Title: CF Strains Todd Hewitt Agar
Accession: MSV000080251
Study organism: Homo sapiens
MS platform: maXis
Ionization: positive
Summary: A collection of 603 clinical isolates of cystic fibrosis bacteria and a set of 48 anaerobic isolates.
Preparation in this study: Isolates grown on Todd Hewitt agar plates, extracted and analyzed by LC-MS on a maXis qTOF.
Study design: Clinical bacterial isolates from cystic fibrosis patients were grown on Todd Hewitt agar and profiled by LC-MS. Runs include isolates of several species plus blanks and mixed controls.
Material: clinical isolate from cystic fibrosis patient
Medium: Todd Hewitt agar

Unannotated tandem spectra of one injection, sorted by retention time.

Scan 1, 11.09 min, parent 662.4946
mz:
662.494 660.511 659.980 659.468 551.375 550.371 550.201 523.469 478.321 473.307 449.281 421.305 420.306 387.151 379.805 365.777 323.916 308.187 295.184 291.918 240.233 226.954 218.923 206.986 118.974 117.086 90.974 89.064
I(rel):
100.0 5.1 5.7 4.8 34.0 18.8 5.7 8.3 6.3 5.5 7.0 6.6 7.3 5.4 6.1 7.0 4.9 6.8 4.9 5.9 5.4 5.3 6.0 4.9 7.6 5.9 5.5 5.8

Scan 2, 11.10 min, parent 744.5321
mz:
744.531 742.496 705.454 700.424 688.509 682.491 646.372 645.361 644.163 633.421 573.058 572.268 525.332 520.287 489.752 412.117 382.036 313.096 302.788 278.222 251.085 229.085 226.951 198.916 192.939 191.025 158.965 111.084
I(rel):
100.0 14.5 14.8 16.0 23.6 13.1 17.9 32.4 13.6 13.1 16.7 14.5 13.3 13.8 13.6 13.1 13.8 17.1 12.9 13.8 13.6 14.5 12.6 13.1 15.5 12.6 13.6 15.2

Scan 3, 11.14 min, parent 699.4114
mz:
699.409 696.490 646.365 645.360 611.504 589.301 588.386 480.408 459.380 449.283 420.887 419.229 394.752 337.270 294.938 287.195 282.849 272.164 258.976 246.079 228.150 226.945 187.069 177.089 175.032 158.960 157.148 135.113
I(rel):
100.0 14.0 17.3 15.6 10.6 15.7 14.4 11.8 10.1 10.1 9.9 9.9 14.0 10.6 10.6 12.1 10.1 10.2 13.9 10.4 11.0 9.9 16.7 12.0 11.6 12.3 14.0 10.1

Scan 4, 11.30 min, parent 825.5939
mz:
825.596 821.588 781.200 716.422 672.821 535.401 519.368 478.330 477.443 477.326 465.353 419.221 407.217 403.191 394.193 389.202 352.176 351.168 332.154 318.228 314.142 301.206 226.952 214.263 176.063 162.048 146.111 132.990
I(rel):
100.0 16.1 11.9 12.4 11.9 11.9 13.7 12.8 13.7 31.9 13.3 13.3 13.5 11.9 13.3 35.0 14.8 13.3 11.9 12.2 12.8 14.6 21.9 12.4 12.6 30.1 13.5 12.6

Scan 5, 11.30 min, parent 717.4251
mz:
717.436 715.519 660.355 611.915 576.497 575.498 551.345 498.286 497.278 430.099 409.121 356.924 352.962 342.873 326.300 322.891 306.891 233.175 226.952 218.914 216.919 209.077 193.163 176.066 164.005 163.108 126.078 117.099
I(rel):
24.4 15.0 16.6 13.6 22.0 30.9 18.0 36.5 100.0 13.1 13.6 13.6 15.7 14.8 16.6 14.8 13.4 12.6 22.9 26.5 17.6 13.8 13.6 15.5 26.7 13.8 14.5 14.5

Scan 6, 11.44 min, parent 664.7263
mz:
664.721 662.714 661.707 660.762 631.870 604.690 603.682 601.739 601.662 551.556 549.586 549.544 523.654 510.749 489.495 381.110 325.010 301.089 227.035 226.173 225.158 207.136 192.952 179.135 157.177 90.934 87.083 81.064
I(rel):
41.1 42.0 100.0 16.4 9.3 8.8 12.1 12.4 30.1 10.0 10.0 23.5 10.8 11.2 13.3 10.4 13.0 9.2 23.0 9.0 28.1 10.1 8.5 10.6 8.4 8.5 10.9 8.4

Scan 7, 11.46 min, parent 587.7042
mz:
587.701 585.699 585.603 568.655 553.622 552.725 476.475 461.159 459.449 432.393 429.495 389.723 383.220 347.370 337.021 331.348 318.955 247.257 246.929 245.061 230.075 227.008 216.984 176.114 164.199 162.098 133.022 90.999
I(rel):
100.0 12.1 18.7 11.4 13.3 11.2 11.0 14.2 13.0 13.8 11.2 13.5 11.7 13.5 11.4 13.3 12.4 12.4 11.2 11.9 11.4 19.6 26.1 14.2 12.4 25.9 15.4 12.1

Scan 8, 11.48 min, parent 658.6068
mz:
658.607 656.593 655.611 649.669 601.544 576.460 549.422 548.471 547.466 546.464 545.447 544.449 537.877 518.238 514.701 489.401 461.722 435.334 434.320 416.309 413.760 322.180 283.170 266.197 243.122 225.114 200.984 123.065
I(rel):
100.0 8.0 2.1 1.3 1.3 1.2 1.5 1.7 6.0 18.5 2.4 1.5 1.2 1.2 1.3 1.4 1.2 2.1 6.2 1.3 1.2 1.5 1.2 1.2 1.5 5.5 1.2 1.2

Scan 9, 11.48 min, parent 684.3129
mz:
550.552 528.453 489.132 477.076 476.074 431.154 430.159 429.159 361.084 359.088 356.133 355.130 343.062 342.071 341.074 300.108 299.102 285.054 281.093 264.173 239.133 225.074 221.119 207.069 149.070 147.090 120.989 90.997
I(rel):
16.8 17.3 22.1 22.6 21.8 31.8 17.8 89.0 17.8 100.0 21.6 62.2 24.8 18.0 27.8 21.6 29.1 53.4 23.1 35.6 34.8 49.4 44.9 24.8 34.6 22.8 17.3 22.1

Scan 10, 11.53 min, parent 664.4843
mz:
664.481 662.466 661.469 646.930 605.389 603.460 602.464 551.469 551.358 550.380 495.267 489.332 355.204 279.199 270.250 264.191 243.081 227.090 226.953 226.081 225.076 220.197 207.066 181.083 158.965 142.973 90.979 87.046
I(rel):
70.8 60.9 100.0 13.9 14.8 15.7 13.4 13.4 71.5 21.5 15.3 14.6 13.2 21.8 14.6 14.8 17.6 22.0 44.5 17.6 35.2 17.6 17.1 14.6 53.9 13.9 13.4 29.2

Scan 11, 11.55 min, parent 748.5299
mz:
748.531 746.539 745.536 744.529 709.462 706.997 689.516 688.519 667.529 666.519 639.736 610.940 475.301 452.352 446.033 379.817 340.220 329.121 282.893 274.145 269.096 251.087 228.076 226.954 182.085 175.032 148.037 138.106
I(rel):
100.0 16.4 22.3 14.1 11.8 11.5 16.4 29.8 18.7 26.7 11.5 13.9 14.5 13.2 13.7 11.8 13.5 13.0 14.1 13.2 12.0 12.0 13.0 15.6 12.2 11.5 16.8 14.1

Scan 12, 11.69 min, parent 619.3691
mz:
619.371 617.670 617.421 616.588 616.228 588.893 577.439 573.348 559.486 536.987 524.357 511.248 505.296 487.325 486.040 465.326 456.428 345.349 339.343 331.179 320.144 317.202 280.986 251.071 249.031 177.048 156.137 117.087
I(rel):
100.0 13.3 12.1 6.9 6.9 16.7 7.1 17.9 13.1 8.6 13.6 7.1 10.9 16.4 11.4 9.0 8.3 11.9 9.3 9.8 8.6 12.6 11.7 9.3 9.3 10.0 10.9 14.8

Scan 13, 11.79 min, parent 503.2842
mz:
503.286 501.477 501.425 501.374 495.826 460.747 458.269 457.340 457.278 443.414 433.379 420.286 414.442 411.275 399.234 398.289 382.014 360.328 357.323 331.214 324.941 256.259 232.984 200.068 175.040 132.111
I(rel):
100.0 13.1 10.4 4.9 4.7 5.0 19.1 4.4 25.3 8.2 6.2 7.2 4.2 5.7 4.7 8.2 7.2 5.9 8.9 4.4 6.9 7.4 4.9 9.9 6.9 5.5

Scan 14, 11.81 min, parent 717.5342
mz:
675.016 588.447 587.435 586.627 586.438 586.386 577.513 576.506 575.508 531.417 531.374 530.382 475.328 474.319 450.931 435.181 342.237 309.135 283.263 265.254 258.297 247.164 197.124 177.101 141.127 131.165 130.158 95.087
I(rel):
14.7 32.0 42.3 13.1 100.0 11.9 13.1 14.0 11.7 15.0 18.7 53.3 11.7 36.9 12.2 11.7 20.8 13.1 12.2 14.3 13.1 12.9 11.7 14.7 14.7 16.6 36.7 14.0

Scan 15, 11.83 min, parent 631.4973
mz:
629.431 629.094 628.576 590.428 589.486 588.442 587.445 586.442 585.415 531.381 530.460 530.377 476.361 475.319 474.742 474.378 474.315 443.222 442.942 418.253 399.295 363.229 362.181 352.747 342.223 210.771 147.050 79.064
I(rel):
17.5 12.2 10.9 10.1 10.1 11.5 26.2 69.5 9.5 34.0 13.6 90.1 10.1 25.0 15.1 13.2 100.0 10.5 9.3 39.6 10.7 12.2 12.0 10.1 14.4 11.5 14.0 14.6

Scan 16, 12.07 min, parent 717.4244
mz:
717.423 714.997 608.461 608.412 587.343 548.420 498.378 498.274 497.278 473.239 404.290 392.269 384.169 342.888 336.768 330.353 324.812 316.231 311.940 275.012 272.972 226.949 216.920 195.163 176.065 156.964 137.092 134.023
I(rel):
16.0 12.7 17.8 22.6 18.9 13.6 13.2 25.2 100.0 13.8 16.2 18.6 13.2 12.7 15.4 14.5 13.4 12.9 12.7 12.5 13.6 30.1 12.5 12.5 25.2 14.0 17.3 13.6

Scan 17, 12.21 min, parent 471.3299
mz:
471.326 469.387 432.995 432.313 429.375 429.017 427.305 413.072 357.922 343.220 341.190 336.996 302.015 298.907 287.178 277.074 271.091 266.986 265.018 249.256 239.062 176.067 162.049 139.076 137.067 121.104 118.974 90.975
I(rel):
100.0 25.6 12.9 9.7 9.7 10.1 10.3 10.1 12.0 9.5 13.1 14.0 9.5 9.9 9.0 13.1 12.9 9.9 14.6 9.7 9.5 14.0 15.1 11.8 15.3 11.2 15.1 11.8

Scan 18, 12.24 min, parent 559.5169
mz:
559.517 557.487 556.551 517.429 515.373 515.312 501.692 409.022 400.674 356.063 333.215 285.150 226.986 226.953 218.927 217.078 216.932 211.049 201.141 200.949 190.924 184.894 177.130 171.022 158.965 158.015 151.010 139.151
I(rel):
100.0 21.6 21.6 20.7 24.9 30.0 23.5 32.9 29.1 32.4 21.6 26.3 24.4 53.5 38.0 21.1 34.3 19.7 22.1 25.3 27.2 19.2 27.2 34.3 33.8 33.8 24.4 23.9

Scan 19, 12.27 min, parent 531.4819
mz:
531.479 529.389 396.101 378.319 357.340 320.950 290.168 289.156 284.826 282.268 275.054 256.007 243.935 228.956 226.948 191.954 175.956 173.130 172.979 162.048 158.965 158.017 135.116 134.016 133.085 124.128 95.081 90.974
I(rel):
100.0 10.3 10.9 12.7 11.8 12.9 10.5 14.8 12.7 11.4 11.6 12.9 11.1 14.0 66.8 11.4 13.5 10.7 10.3 12.2 28.4 13.1 13.3 10.0 17.2 14.4 10.7 18.8

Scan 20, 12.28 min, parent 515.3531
mz:
515.350 513.411 512.511 471.273 469.313 457.427 457.274 427.348 419.193 405.165 364.429 320.134 312.013 283.254 243.839 237.156 226.954 182.895 179.065 177.071 176.064 174.015 173.015 158.963 148.032 138.064 128.953 121.989
I(rel):
100.0 37.2 13.8 14.0 12.8 11.6 12.3 14.0 13.0 12.3 17.6 13.0 11.6 13.0 13.5 12.6 19.8 11.8 12.1 12.3 36.5 16.7 14.7 15.2 15.7 11.6 13.0 18.1

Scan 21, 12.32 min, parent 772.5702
mz:
772.571 769.622 715.599 709.201 622.529 571.297 431.920 430.920 392.280 391.282 384.985 368.984 362.936 295.135 281.165 242.929 226.952 216.940 215.149 209.121 208.142 194.123 191.100 176.070 158.964 151.081 139.036 73.046
I(rel):
100.0 23.2 16.2 18.8 14.1 14.4 14.4 14.9 32.9 23.0 14.9 15.9 40.2 14.9 15.9 15.9 29.8 17.7 15.1 14.1 16.2 15.4 15.7 17.0 17.0 14.9 16.7 13.8

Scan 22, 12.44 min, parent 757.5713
mz:
757.574 646.429 604.548 543.380 503.122 438.289 429.119 420.882 392.880 383.225 376.236 359.030 356.066 355.071 352.900 351.997 342.024 332.964 317.988 316.232 300.061 299.066 285.986 256.027 226.955 216.923 149.045 148.951
I(rel):
100.0 12.4 9.9 15.3 17.2 10.3 9.9 14.1 10.6 10.8 10.1 21.1 10.3 10.9 12.3 9.6 13.8 9.6 9.9 10.3 20.4 18.6 10.6 12.4 13.3 15.4 11.1 11.8

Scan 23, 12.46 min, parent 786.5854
mz:
786.584 784.577 783.800 723.209 675.482 651.914 651.239 611.386 524.347 515.255 501.037 464.978 448.019 379.912 352.904 344.773 332.913 297.136 297.092 279.079 242.938 226.953 216.923 213.002 194.082 175.955 174.951 163.108
I(rel):
100.0 34.1 7.8 9.7 8.5 8.1 7.8 8.2 7.1 7.1 7.3 7.7 7.4 12.1 8.9 7.7 8.5 7.3 8.6 8.7 7.4 12.2 8.3 7.9 8.1 7.8 7.8 7.4

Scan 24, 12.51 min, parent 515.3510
mz:
515.351 513.463 513.412 512.207 482.467 475.376 472.321 471.289 469.323 421.165 411.266 352.969 324.152 264.939 244.852 219.102 218.074 205.120 195.152 184.887 182.893 176.067 175.042 170.120 156.084 125.058 82.946 80.947
I(rel):
100.0 11.3 54.4 12.8 11.9 13.9 15.8 11.7 13.9 12.1 12.8 12.6 11.1 11.9 13.0 15.4 11.3 11.7 14.1 16.7 10.8 22.8 14.3 11.3 13.9 14.5 15.0 11.3

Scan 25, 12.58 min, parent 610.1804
mz:
421.002 415.039 403.982 385.733 357.069 356.102 356.072 355.072 341.310 336.935 310.215 300.064 299.108 299.072 283.268 281.053 268.993 267.999 261.170 239.095 224.083 221.086 200.954 170.966 159.882 148.066 147.068 80.954
I(rel):
12.8 27.2 12.8 14.2 16.1 17.7 29.8 100.0 12.8 17.2 14.2 21.6 13.5 26.3 12.6 26.7 23.5 13.3 14.2 58.3 13.0 34.4 14.2 14.2 13.3 16.3 18.4 15.3

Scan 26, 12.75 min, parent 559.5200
mz:
559.517 557.367 527.356 520.993 519.374 515.317 495.260 481.418 420.434 394.988 368.911 354.021 352.429 332.195 280.216 260.927 254.985 226.954 184.073 166.144 162.994 162.051 161.016 158.961 132.988 116.074 90.978 82.948
I(rel):
100.0 32.1 31.1 30.6 26.2 33.0 26.7 24.8 28.6 34.5 27.7 28.1 27.7 29.6 25.7 24.8 23.8 61.2 30.1 31.6 26.2 34.5 25.2 25.2 28.1 36.9 34.5 34.0

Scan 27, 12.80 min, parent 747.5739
mz:
747.570 745.562 745.458 744.555 744.510 743.689 720.108 709.997 636.465 582.908 562.561 444.031 443.478 404.917 394.756 376.951 362.919 280.979 272.865 234.980 226.950 219.861 211.960 170.059 163.152 135.004 127.079 90.979
I(rel):
100.0 49.4 15.6 18.0 12.6 13.6 16.5 20.4 12.6 13.9 12.2 16.3 12.4 14.6 12.4 13.4 13.1 12.2 12.4 13.4 12.2 15.1 11.4 13.6 11.9 12.6 17.0 12.9

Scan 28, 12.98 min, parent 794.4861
mz:
666.407 665.398 664.406 663.399 628.130 620.021 609.347 608.350 607.340 553.294 552.284 551.281 496.225 495.228 446.939 421.851 343.111 311.901 252.965 226.934 216.910 133.087 132.158 132.092 131.074 130.149 120.049 86.090
I(rel):
6.8 30.2 32.2 89.7 6.0 6.4 9.0 35.4 100.0 6.2 17.5 45.8 14.6 27.1 6.0 7.5 6.6 7.7 6.9 6.2 6.4 7.1 6.4 31.3 8.0 71.1 6.0 12.3

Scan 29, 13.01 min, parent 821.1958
mz:
819.454 817.329 754.132 753.750 704.283 689.387 688.271 687.272 686.399 686.257 685.260 684.936 684.187 537.219 507.234 488.207 481.676 416.121 407.786 337.013 313.892 226.903 215.107 186.088 162.060 156.097 156.014 155.076
I(rel):
8.9 6.1 6.5 6.7 6.1 6.0 13.0 15.4 8.4 76.3 100.0 7.7 6.9 7.4 6.0 10.1 6.7 6.3 7.1 8.4 6.1 8.0 6.2 8.7 6.4 9.3 7.4 6.8

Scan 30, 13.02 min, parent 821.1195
mz:
819.372 819.214 817.228 763.440 703.182 688.204 687.202 686.926 686.193 685.190 515.799 456.528 417.116 410.973 380.878 336.026 226.891 209.976 163.040 161.049 160.072 160.054 158.912 158.094 158.063 158.046 132.055 90.946
I(rel):
6.4 5.4 6.3 5.1 6.1 8.1 13.7 6.9 55.6 100.0 5.6 5.2 6.4 5.4 5.0 7.7 7.1 6.0 5.8 5.4 5.0 6.0 5.6 6.7 7.4 7.4 5.1 6.0

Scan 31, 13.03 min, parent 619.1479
mz:
619.142 617.410 617.188 616.467 616.383 616.344 615.411 603.518 602.371 590.247 579.112 577.229 548.151 524.288 515.136 505.241 324.676 284.170 280.906 276.774 233.081 226.874 218.843 216.910 216.843 191.114 176.008 161.996
I(rel):
100.0 6.8 10.3 12.8 7.6 6.0 6.2 11.1 10.9 11.8 4.7 6.6 6.6 6.2 6.0 9.1 6.8 5.4 13.0 9.3 11.5 9.5 9.3 11.1 9.1 9.9 8.7 9.5

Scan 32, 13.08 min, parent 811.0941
mz:
749.266 748.206 747.293 745.311 687.205 687.187 686.534 686.194 685.366 685.296 685.192 607.162 507.195 424.906 423.007 370.313 336.810 279.927 224.787 174.096 151.047 150.047 150.006 149.031 149.014 147.946 146.100 87.015
I(rel):
10.8 10.8 12.9 9.4 12.1 14.8 8.9 47.4 12.5 12.9 100.0 12.1 10.2 10.6 11.0 9.8 8.9 8.9 10.6 10.0 9.4 10.4 11.6 11.4 8.9 14.6 11.4 13.9

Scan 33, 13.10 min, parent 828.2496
mz:
826.250 701.140 689.215 685.187 672.173 607.173 488.706 430.748 422.770 420.733 351.034 301.908 301.070 297.929 249.090 218.841 216.852 169.051 168.048 167.044 166.038 165.085 165.051 164.019 162.047 149.039 149.015 124.045
I(rel):
8.5 8.0 8.7 29.4 7.0 12.3 7.0 8.1 7.1 8.8 7.7 6.3 9.2 11.1 7.4 9.7 6.4 7.0 8.0 10.5 100.0 13.2 31.0 9.0 9.5 6.3 8.3 27.9

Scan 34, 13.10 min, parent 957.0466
mz:
955.287 857.197 820.480 702.182 687.202 686.315 686.196 685.197 629.211 532.417 403.122 379.786 372.903 296.898 296.199 295.074 294.835 258.871 252.789 238.827 227.872 226.872 203.054 200.886 175.197 175.066 158.909 90.943
I(rel):
5.2 6.3 6.3 5.3 5.4 5.2 12.1 24.0 5.8 6.4 5.9 7.1 5.8 7.7 5.7 6.7 25.8 7.6 14.0 5.3 9.1 100.0 7.6 5.6 5.6 5.9 12.5 7.0

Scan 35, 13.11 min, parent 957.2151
mz:
955.512 952.964 913.935 888.865 738.379 703.298 687.374 686.336 685.315 641.417 515.747 498.811 448.803 430.857 301.109 299.109 299.071 295.889 294.888 294.053 228.917 226.913 204.943 200.081 186.856 158.934 146.954 117.072
I(rel):
6.4 7.0 7.4 10.1 6.5 7.9 7.7 6.5 32.6 8.3 8.9 6.8 6.7 6.2 8.6 7.1 7.1 7.6 21.1 6.8 6.5 100.0 7.6 10.4 11.5 22.6 7.4 8.0

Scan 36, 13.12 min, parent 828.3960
mz:
776.190 761.363 760.383 701.285 687.306 685.318 624.843 551.233 524.737 468.757 369.003 342.836 339.074 310.953 284.968 284.868 216.882 169.102 167.089 166.130 166.069 165.112 165.087 164.114 164.084 162.073 124.065 120.063
I(rel):
5.9 8.7 4.3 4.9 4.7 12.3 4.1 5.8 4.2 4.7 4.3 5.5 4.8 5.6 4.3 4.4 5.3 4.1 11.2 4.6 100.0 4.1 21.2 5.1 5.5 6.2 12.8 5.4
